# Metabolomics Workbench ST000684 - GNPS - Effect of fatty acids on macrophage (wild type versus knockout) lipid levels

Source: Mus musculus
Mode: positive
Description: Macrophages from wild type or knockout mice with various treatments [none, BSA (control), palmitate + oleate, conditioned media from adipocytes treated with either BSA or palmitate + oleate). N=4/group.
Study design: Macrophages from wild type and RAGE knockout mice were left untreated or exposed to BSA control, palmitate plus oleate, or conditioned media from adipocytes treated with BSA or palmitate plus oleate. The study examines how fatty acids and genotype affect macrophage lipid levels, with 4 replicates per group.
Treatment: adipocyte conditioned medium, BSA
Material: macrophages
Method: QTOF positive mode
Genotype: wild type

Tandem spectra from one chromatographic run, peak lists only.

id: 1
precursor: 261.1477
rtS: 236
mass_to_charge: [54.9852, 98.9753, 99.9775, 100.9606, 139.9997, 140.9985, 158.9978, 159.0331, 159.9716, 159.9999, 184.0989, 201.0637, 226.1852, 261.1472]
height: [19, 100, 58, 3, 42, 27, 54, 12, 8, 20, 9, 14, 14, 70]

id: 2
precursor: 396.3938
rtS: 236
mass_to_charge: [59.0640, 118.0876, 118.1218, 180.1778, 185.1296, 196.1280, 295.1904, 361.2185, 379.3523, 396.3976]
height: [43, 3, 6, 3, 3, 2, 3, 5, 10, 100]

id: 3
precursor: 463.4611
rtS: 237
mass_to_charge: [58.0677, 81.0757, 88.1115, 123.1157, 140.1474, 159.0750, 165.1524, 286.2408, 289.2903, 307.2913, 324.3297, 334.1816, 385.3536, 390.3725, 403.3217, 428.3065, 445.4129, 446.1222, 446.4259, 463.4605]
height: [2, 1, 1, 3, 1, 1, 1, 1, 1, 1, 3, 1, 1, 12, 1, 2, 1, 1, 4, 100]

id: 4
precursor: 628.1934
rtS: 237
mass_to_charge: [207.0329, 223.0636, 238.1469, 266.9991, 281.0515, 297.0772, 341.0146, 355.0699, 355.2094, 371.1027, 383.2508, 389.1240, 429.0806, 429.0951, 439.3477, 445.1205, 453.3596, 481.3972, 593.1445, 593.1611, 611.1434, 611.1767, 611.4836, 628.1905]
height: [7, 22, 4, 20, 20, 5, 14, 75, 6, 100, 4, 3, 4, 12, 7, 26, 14, 6, 7, 4, 3, 4, 4, 74]

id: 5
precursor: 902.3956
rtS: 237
mass_to_charge: [649.2095, 689.2402, 767.2867, 807.3182, 885.3643, 886.3638, 887.3134, 887.7623, 902.3909]
height: [5, 6, 14, 11, 100, 29, 3, 16, 12]

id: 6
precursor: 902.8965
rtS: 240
mass_to_charge: [649.2107, 650.2161, 689.2437, 690.2479, 767.2901, 768.2928, 807.3221, 808.3242, 885.3660, 886.3691, 887.3702, 888.3253, 902.8975]
height: [3, 4, 4, 4, 10, 12, 8, 10, 83, 100, 22, 3, 5]

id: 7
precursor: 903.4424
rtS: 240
mass_to_charge: [650.2163, 690.2465, 767.2911, 768.2936, 807.3234, 808.3250, 885.3688, 886.3705, 887.3724, 888.3422]
height: [4, 5, 6, 13, 3, 11, 26, 100, 33, 8]

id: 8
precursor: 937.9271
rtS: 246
mass_to_charge: [767.2913, 808.3294, 885.3694, 886.3708, 887.3728, 902.3870, 903.4019, 907.3160, 907.3681, 908.3539, 937.9198]
height: [6, 4, 100, 89, 16, 15, 16, 3, 4, 7, 7]

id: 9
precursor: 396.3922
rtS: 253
mass_to_charge: [59.0625, 118.1230, 295.1975, 338.3556, 351.3335, 379.3261, 379.3652, 396.3928]
height: [86, 4, 4, 3, 3, 5, 3, 100]

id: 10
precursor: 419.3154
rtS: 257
mass_to_charge: [57.0727, 59.0628, 71.0868, 85.1014, 127.1461, 149.0218, 167.0321, 275.1689, 293.1614, 293.1811, 301.1386, 316.9388, 336.1523, 343.1927, 351.3354, 360.3254, 383.3262, 384.2958, 384.3215, 401.3336, 402.3083, 402.3441, 419.3181]
height: [3, 2, 6, 5, 7, 36, 6, 7, 2, 5, 3, 1, 2, 1, 2, 1, 2, 2, 4, 2, 1, 13, 100]

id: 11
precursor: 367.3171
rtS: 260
mass_to_charge: [88.1125, 89.1160, 159.1159, 301.1406, 322.3091]
height: [100, 32, 3, 6, 8]

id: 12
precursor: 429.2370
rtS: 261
mass_to_charge: [59.0621, 88.1136, 109.1034, 357.2679, 383.3376, 411.3578, 429.2397]
height: [9, 3, 2, 1, 4, 7, 100]

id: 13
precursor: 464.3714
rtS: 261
mass_to_charge: [74.0980, 102.1295, 149.0234, 171.1385, 171.1471, 417.3011, 423.3075, 423.3265, 447.3996, 447.4212, 464.3759]
height: [40, 2, 3, 2, 1, 7, 4, 9, 19, 6, 100]

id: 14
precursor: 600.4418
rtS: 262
mass_to_charge: [59.0655, 88.1109, 89.0606, 133.0864, 177.1110, 209.0794, 210.1104, 221.1345, 262.9924, 265.1689, 279.1786, 299.1481, 322.3107, 327.1815, 355.2104, 405.3436, 405.3669, 415.2535, 418.8228, 425.3173, 439.3279, 453.3586, 504.4492, 506.4677, 551.4672, 564.5096, 565.4238, 565.4880, 582.4551, 583.3813, 583.4415]
height: [5, 5, 13, 21, 14, 4, 9, 10, 5, 5, 5, 13, 7, 47, 6, 11, 14, 89, 5, 49, 9, 100, 45, 35, 38, 6, 19, 10, 8, 6, 43]

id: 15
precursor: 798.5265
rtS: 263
mass_to_charge: [149.0230, 167.0327, 184.0730, 261.1487, 279.1573, 391.2816, 407.2430, 408.3122, 639.4992, 657.5042, 780.5477]
height: [17, 5, 13, 4, 7, 100, 4, 4, 5, 5, 62]

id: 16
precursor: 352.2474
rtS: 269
mass_to_charge: [59.0613, 74.0971, 88.1138, 102.1278, 127.0856, 149.0285, 195.1148, 210.1721, 270.2823, 279.0883, 279.1016, 279.1578, 335.2958]
height: [5, 100, 8, 3, 3, 4, 3, 5, 28, 4, 5, 5, 17]

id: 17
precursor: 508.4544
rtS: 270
mass_to_charge: [118.1203, 133.0864, 177.1153, 239.1487, 435.2393, 491.2979, 491.4293, 508.4597]
height: [3, 5, 3, 5, 3, 9, 79, 100]

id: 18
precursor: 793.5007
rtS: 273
mass_to_charge: [311.2560, 385.2730, 621.4731, 775.4902, 793.4947]
height: [98, 59, 4, 9, 100]

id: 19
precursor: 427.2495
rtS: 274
mass_to_charge: [59.0603, 88.1148, 105.0219, 111.0470, 149.0264, 164.9862, 179.0005, 180.9785, 247.0654, 261.0681, 261.0826, 263.0525, 329.1470, 381.3843, 383.1905, 385.1671, 409.3218, 409.3621, 410.3176, 410.3859, 427.2512]
height: [1, 1, 2, 1, 2, 10, 23, 1, 13, 1, 2, 1, 3, 2, 2, 1, 1, 3, 3, 6, 100]

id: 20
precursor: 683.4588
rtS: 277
mass_to_charge: [59.0627, 275.2628, 301.1446, 405.3393, 413.2667, 500.4390, 623.3253, 624.4323, 666.5038]
height: [67, 15, 19, 19, 50, 100, 23, 8, 36]

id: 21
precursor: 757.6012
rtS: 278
mass_to_charge: [517.4930, 568.5338, 574.5347, 698.5311, 739.5052, 757.6019]
height: [1, 1, 29, 19, 3, 100]

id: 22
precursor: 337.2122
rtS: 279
mass_to_charge: [59.0632, 279.0923, 337.2115]
height: [100, 3, 56]

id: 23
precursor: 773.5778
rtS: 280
mass_to_charge: [184.0735, 568.5291, 590.5111, 714.5031, 773.5770]
height: [1, 1, 23, 25, 100]

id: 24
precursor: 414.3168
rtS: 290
mass_to_charge: [88.1132, 102.1306, 125.0000, 184.0736, 189.0179, 256.2638, 257.2662, 271.1569, 301.1398, 302.1432, 312.2904, 365.3305, 397.3033, 397.3662, 414.3157]
height: [10, 7, 7, 86, 4, 69, 7, 5, 19, 18, 5, 8, 5, 19, 100]

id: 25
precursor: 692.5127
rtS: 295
mass_to_charge: [184.0713, 185.0793, 186.0723, 301.1413, 302.1440, 413.2658, 414.2711, 577.5189, 657.4995, 675.4896, 692.5076]
height: [11, 4, 3, 16, 9, 33, 45, 34, 2, 1, 100]

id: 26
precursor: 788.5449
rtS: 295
mass_to_charge: [184.0738, 311.2574, 335.2595, 337.2733, 339.2886, 363.2887, 389.3048, 599.4962, 603.5220, 647.5038, 735.4995, 753.5029, 771.5170, 788.5539]
height: [4, 67, 4, 28, 5, 69, 2, 7, 2, 2, 3, 8, 38, 100]

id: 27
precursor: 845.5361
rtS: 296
mass_to_charge: [184.0763, 269.2237, 359.2417, 361.2713, 363.2735, 363.2944, 385.2767, 387.2915, 389.3011, 413.2708, 455.3058, 459.2317, 503.1919, 509.2467, 585.4960, 642.5391, 660.6048, 662.5034, 673.4890, 704.5541, 786.4178, 786.5008, 787.5596, 827.4919, 845.5388]
height: [2, 1, 1, 18, 2, 15, 10, 26, 4, 8, 2, 2, 2, 2, 2, 2, 1, 3, 2, 4, 1, 7, 7, 6, 100]

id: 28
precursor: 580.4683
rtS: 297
mass_to_charge: [59.0627, 301.1404, 302.1433, 527.4735, 580.4607]
height: [6, 30, 30, 1, 100]

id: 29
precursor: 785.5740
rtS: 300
mass_to_charge: [184.0729, 256.2619, 429.1744, 457.2003, 600.4895, 626.5170, 644.5607, 662.5658, 742.5063, 742.5392, 749.5366, 767.5442, 767.5854, 768.4898, 785.5794]
height: [1, 4, 1, 1, 1, 1, 15, 3, 1, 2, 1, 3, 2, 2, 100]

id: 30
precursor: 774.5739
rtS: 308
mass_to_charge: [184.0716, 697.5291, 716.5167, 774.5635]
height: [16, 3, 100, 82]
